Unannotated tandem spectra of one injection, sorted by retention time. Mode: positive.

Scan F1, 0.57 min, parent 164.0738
s above 30% of base peak: m/z 118.035 100.024
m 10-30%: m/z 82.014
w below 10%: m/z 146.063 123.040

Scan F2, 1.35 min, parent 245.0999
s above 30% of base peak: m/z 245.099
w below 10%: m/z 227.141 165.091 163.113 156.065 140.071 139.039 128.071 126.055 123.080 111.044 110.060 105.070 97.065 95.086 95.049 93.070 83.049

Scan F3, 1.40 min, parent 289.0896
s above 30% of base peak: m/z 289.090
w below 10%: m/z 272.079 271.106 244.135 195.077 167.083 161.096 129.053 126.056 119.086 111.044 102.056 101.855 100.112 100.040 96.045 86.096 83.049

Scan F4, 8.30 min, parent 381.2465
s above 30% of base peak: m/z 205.160 177.128 159.117 147.081 145.101 133.101 131.086 123.081 121.101 121.065 119.086 109.065 107.086 105.070 95.086 93.070 81.070 79.055

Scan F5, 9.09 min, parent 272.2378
s above 30% of base peak: m/z 272.238
m 10-30%: m/z 104.071
w below 10%: m/z 210.186 195.138 85.101

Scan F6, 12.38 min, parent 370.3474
s above 30% of base peak: m/z 370.347
m 10-30%: m/z 325.330
w below 10%: m/z 352.299 324.327 118.086

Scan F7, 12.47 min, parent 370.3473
s above 30% of base peak: m/z 370.347
m 10-30%: m/z 325.330
w below 10%: m/z 324.326 118.086

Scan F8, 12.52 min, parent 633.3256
s above 30% of base peak: m/z 633.326
m 10-30%: m/z 513.377
w below 10%: m/z 553.374 501.435 96.119

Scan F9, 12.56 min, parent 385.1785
s above 30% of base peak: m/z 385.179 324.326
w below 10%: m/z 268.262

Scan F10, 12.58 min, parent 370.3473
s above 30% of base peak: m/z 370.347
m 10-30%: m/z 325.329
w below 10%: m/z 324.326 118.086

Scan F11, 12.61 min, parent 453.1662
s above 30% of base peak: m/z 385.179
m 10-30%: m/z 371.163

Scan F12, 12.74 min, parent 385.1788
s above 30% of base peak: m/z 385.179 324.326
w below 10%: m/z 324.288

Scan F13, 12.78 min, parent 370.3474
s above 30% of base peak: m/z 370.347 325.330
w below 10%: m/z 324.326 118.086

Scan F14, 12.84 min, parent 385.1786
s above 30% of base peak: m/z 385.178
m 10-30%: m/z 324.326
w below 10%: m/z 268.266

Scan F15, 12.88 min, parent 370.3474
s above 30% of base peak: m/z 370.347 325.329
w below 10%: m/z 324.326 118.086

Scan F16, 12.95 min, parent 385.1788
s above 30% of base peak: m/z 385.179 324.326
w below 10%: m/z 296.295

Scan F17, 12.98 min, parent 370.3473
s above 30% of base peak: m/z 370.347 325.330
w below 10%: m/z 324.326 118.086

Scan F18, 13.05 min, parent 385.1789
s above 30% of base peak: m/z 385.179 324.326

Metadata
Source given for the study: environmental samples
Acquired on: Q Exactive
Preparation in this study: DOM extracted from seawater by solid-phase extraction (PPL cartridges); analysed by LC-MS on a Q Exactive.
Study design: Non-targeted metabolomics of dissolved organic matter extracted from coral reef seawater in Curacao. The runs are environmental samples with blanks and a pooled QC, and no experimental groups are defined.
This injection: material: coral reef seawater dissolved organic matter; setting: coral reef; method: Q Exactive LC-MS; extract: solid-phase extraction (PPL)
Title: DOM - Curacao Coral Reef
